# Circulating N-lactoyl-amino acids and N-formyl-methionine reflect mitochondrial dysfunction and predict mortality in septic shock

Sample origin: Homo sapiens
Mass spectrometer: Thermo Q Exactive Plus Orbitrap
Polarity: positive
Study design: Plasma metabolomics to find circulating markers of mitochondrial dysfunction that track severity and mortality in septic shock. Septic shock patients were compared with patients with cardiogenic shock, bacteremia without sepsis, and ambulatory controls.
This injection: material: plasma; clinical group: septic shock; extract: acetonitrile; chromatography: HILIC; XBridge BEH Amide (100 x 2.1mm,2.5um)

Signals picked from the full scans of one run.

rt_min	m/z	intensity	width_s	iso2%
4.55	154.047	3.3e5	6	-
4.55	371.147	3.0e5	5	-
4.55	295.132	2.8e5	5	-
4.55	356.163	2.5e5	6	-
4.55	594.147	2.4e5	7	-
4.55	477.213	2.4e5	8	-
4.55	356.140	2.3e5	9	-
4.55	360.133	2.2e5	13	-
4.55	306.002	2.1e5	9	-
4.55	204.044	2.0e5	6	-
4.55	178.107	1.9e5	6	-
4.55	433.070	1.7e5	6	-
4.55	190.107	1.5e5	7	-
4.55	162.014	1.5e5	6	-
4.55	243.139	1.4e5	5	-
4.55	283.140	1.3e5	5	-
4.55	189.123	1.2e5	10	-
4.55	284.020	1.2e5	8	-
4.55	279.031	1.1e5	7	-
4.55	234.087	9.6e4	7	-
4.55	162.113	9.5e4	8	-
4.55	278.105	9.4e4	6	-
4.55	231.097	8.9e4	4	-
4.57	224.113	1.1e6	6	-
4.57	508.138	8.8e5	6	-
4.57	295.151	6.2e5	5	-
4.57	200.092	5.3e5	7	-
4.57	175.071	4.8e5	6	-
4.57	247.079	4.4e5	6	-
4.57	156.065	4.0e5	5	-
4.57	87.026	3.6e5	6	-
4.57	85.028	3.5e5	6	-
4.57	439.114	3.2e5	11	-
4.57	178.089	3.2e5	5	-
4.57	194.022	3.0e5	7	-
4.57	161.063	2.9e5	5	-
4.57	329.157	2.9e5	5	-
4.57	926.911	2.2e5	7	-
4.57	285.101	2.1e5	5	-
4.57	262.068	1.9e5	5	-
4.57	303.105	1.8e5	6	-
4.57	151.055	1.7e5	6	-
4.57	302.067	1.7e5	5	-
4.57	134.031	1.6e5	6	-
4.57	220.151	1.5e5	7	-
4.57	166.053	1.2e5	5	-
4.57	72.044	9.9e4	10	-
4.57	302.196	9.3e4	6	-
4.57	206.102	8.0e4	7	-
4.59	367.036	8.4e5	6	-
4.59	478.131	7.0e5	5	-
4.59	350.112	3.0e5	5	-
4.59	328.130	2.9e5	6	-
4.59	130.050	2.4e5	6	-
4.59	507.147	1.8e5	7	-
4.59	273.169	1.7e5	5	-
4.59	387.085	1.5e5	7	-
4.59	346.106	1.2e5	13	-
4.59	408.098	9.5e4	14	-
4.61	193.008	5.3e5	7	-
4.61	338.236	4.7e5	4	-
4.61	373.043	2.7e5	6	-
4.61	350.121	2.6e5	12	-
4.61	271.154	9.8e4	7	-
4.63	328.139	5.4e5	6	-
4.63	334.159	3.1e5	8	-
4.63	502.191	3.0e5	9	-
4.63	479.229	9.2e4	7	-
4.65	273.121	8.4e5	6	-
4.65	352.244	7.9e5	5	-
4.65	236.162	5.8e5	6	-
4.67	287.196	1.4e6	6	-
4.67	145.099	2.7e5	8	-
4.67	262.178	1.6e5	5	-
4.67	182.058	1.5e5	6	-
4.67	246.133	9.9e4	5	-
4.67	258.144	9.0e4	6	-
4.67	275.069	8.1e4	8	-
4.69	130.086	1.1e6	7	-
4.69	119.093	3.3e5	8	-
4.69	104.119	1.2e5	7	-
4.69	113.023	1.1e5	15	-
4.69	113.060	8.2e4	20	-
4.71	202.155	1.2e6	7	-
4.71	129.102	5.8e5	8	-
4.71	229.191	5.2e5	7	-
4.71	201.984	3.3e5	5	-
4.71	499.132	1.7e5	5	-
4.71	507.164	1.7e5	5	-
4.71	377.144	1.6e5	9	-
4.71	105.113	1.5e5	9	-
4.71	228.010	1.5e5	5	-
4.73	402.077	6.3e5	7	-
4.73	293.056	6.3e5	6	-
4.73	319.100	3.6e5	7	-
4.73	411.049	3.3e5	5	-
4.73	118.104	3.1e5	12	-
4.73	233.063	2.6e5	6	-
4.73	781.164	1.9e5	5	-
4.73	178.086	8.5e4	7	-
4.75	737.200	5.5e5	5	-
4.75	226.045	3.9e5	6	-
4.75	177.134	3.3e5	7	-
4.75	759.182	3.3e5	5	-
4.75	98.096	2.9e5	7	-
4.75	708.166	1.7e5	5	-
4.75	311.037	9.7e4	12	-
4.75	357.075	9.4e4	5	-
4.77	200.037	1.4e6	9	-
4.77	367.036	1.1e6	6	-
4.77	271.074	8.9e5	9	-
4.77	358.113	7.1e5	8	-
4.77	94.065	6.0e5	7	-
4.77	108.044	4.2e5	8	-
4.77	126.066	3.5e5	6	-
4.77	258.108	3.4e5	5	-
4.77	179.005	2.8e5	6	-
4.77	103.054	2.7e5	7	-
4.77	257.053	2.2e5	6	-
4.77	256.129	2.1e5	5	-
4.77	246.095	1.9e5	5	-
4.77	207.058	1.9e5	13	-
4.77	109.065	1.8e5	6	-
4.77	148.133	1.7e5	6	-
4.77	148.114	1.6e5	15	-
4.77	222.019	1.5e5	6	-
4.77	222.097	1.4e5	14	-
4.77	172.083	1.3e5	6	-
4.77	164.070	1.0e5	8	-
4.77	247.079	8.8e4	6	-
4.77	478.193	8.7e4	5	-
4.79	416.166	1.1e6	5	-
4.79	118.065	8.6e5	7	-
4.79	387.150	7.7e5	5	-
4.79	707.189	7.0e5	5	-
4.79	400.171	5.1e5	5	-
4.79	729.171	4.8e5	5	-
4.79	183.078	4.3e5	7	-
4.79	107.049	3.5e5	8	-
4.79	372.066	3.5e5	5	-
4.79	137.060	3.1e5	7	-
4.79	116.107	2.9e5	6	-
4.79	105.104	2.7e5	18	-
4.79	202.071	2.1e5	6	-
4.79	134.117	2.1e5	13	-
4.79	286.128	1.9e5	5	-
4.79	184.060	1.8e5	6	-
4.79	174.112	1.5e5	11	-
4.79	206.102	1.2e5	6	-
4.79	178.107	1.2e5	6	-
4.79	760.583	9.4e4	15	-
4.79	370.141	8.5e4	11	-
4.79	194.102	8.3e4	13	-
4.79	269.059	8.0e4	9	-
4.81	699.161	8.7e5	7	-
4.81	159.113	6.1e5	6	-
4.81	134.060	3.6e5	11	-
4.81	721.143	3.2e5	5	-
4.81	406.116	3.0e5	6	-
4.81	252.090	2.1e5	8	-
4.81	223.107	1.7e5	6	-
4.81	160.037	1.4e5	5	-
4.81	324.191	1.3e5	8	-
4.81	318.190	1.1e5	5	-
4.81	348.128	1.1e5	5	-
4.81	167.037	9.0e4	7	-
4.83	332.189	5.6e5	8	-
4.83	486.186	4.9e5	8	-
4.83	269.149	3.0e5	7	-
4.83	344.134	1.9e5	6	-
4.83	416.263	1.9e5	5	-
4.83	381.187	1.5e5	6	-
4.83	187.108	1.2e5	13	-
4.83	194.085	1.1e5	7	-
4.83	441.161	1.1e5	7	-
4.83	127.292	9.4e4	5	-
4.83	313.085	8.8e4	13	-
4.83	276.180	8.8e4	6	-
4.85	367.062	1.2e6	12	-
4.85	119.016	8.5e5	8	-
4.85	463.137	6.7e5	6	-
4.85	477.153	5.8e5	7	-
4.85	129.066	5.8e5	12	-
4.85	80.049	5.6e5	45	-
4.85	368.055	5.3e5	12	-
4.85	374.253	4.7e5	7	-
4.85	147.076	3.4e5	8	-
4.85	491.111	2.7e5	5	-
4.85	201.984	2.5e5	9	-
4.85	388.135	2.4e5	8	-
4.85	136.043	2.3e5	7	-
4.85	153.068	2.1e5	7	-
4.85	449.176	1.8e5	8	-
4.85	181.085	1.8e5	6	-
4.85	493.180	1.8e5	7	-
4.85	359.144	1.7e5	7	-
4.85	191.103	1.6e5	8	-
4.85	474.172	1.6e5	7	-
4.85	446.159	1.5e5	7	-
4.85	86.281	1.4e5	6	-
